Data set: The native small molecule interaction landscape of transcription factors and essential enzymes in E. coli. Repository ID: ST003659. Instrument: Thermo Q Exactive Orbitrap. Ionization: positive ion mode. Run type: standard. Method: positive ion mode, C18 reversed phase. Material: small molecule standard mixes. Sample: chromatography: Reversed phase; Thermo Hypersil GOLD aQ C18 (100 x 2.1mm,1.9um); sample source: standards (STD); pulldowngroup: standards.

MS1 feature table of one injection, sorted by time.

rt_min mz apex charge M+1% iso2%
7.56 355.272 4.2e4 - - -
7.58 430.914 1.9e5 - - -
7.58 158.964 1.6e5 - - -
7.58 362.926 1.5e5 - - -
7.58 371.334 1.2e5 - - -
7.58 398.353 7.1e4 - - -
7.58 360.336 4.4e4 - - -
7.58 318.241 4.2e4 - - -
7.58 311.220 4.2e4 - - -
7.58 394.354 4.1e4 - - -
7.58 335.219 3.7e4 - - -
7.58 245.078 3.7e4 - - -
7.60 284.331 5.7e4 - - -
7.60 283.226 3.6e4 - - -
7.61 321.277 9.7e4 - - -
7.61 607.565 5.0e4 - - -
7.61 211.094 4.9e4 - - -
7.63 503.455 1.8e5 1 37 -
7.63 531.408 9.6e4 - - -
7.65 619.527 2.8e5 1 43 -
7.65 397.350 2.6e5 - - -
7.65 609.601 2.3e5 1 35 -
7.66 586.437 1.3e5 - - -
7.66 350.946 4.7e4 - - -
7.66 221.117 4.4e4 - - -
7.66 191.179 4.0e4 - - -
7.66 309.240 4.0e4 - - -
7.66 323.183 3.5e4 - - -
7.68 579.535 2.4e5 1 42 -
7.68 603.532 7.4e4 - - -
7.68 357.355 6.9e4 - - -
7.68 431.373 6.2e4 - - -
7.68 287.276 5.4e4 - - -
7.68 271.227 4.3e4 - - -
7.68 183.138 4.1e4 - - -
7.68 367.209 4.1e4 - - -
7.68 494.191 3.9e4 - - -
7.68 291.230 3.5e4 - - -
7.68 257.247 3.5e4 - - -
7.70 299.294 3.1e5 - - -
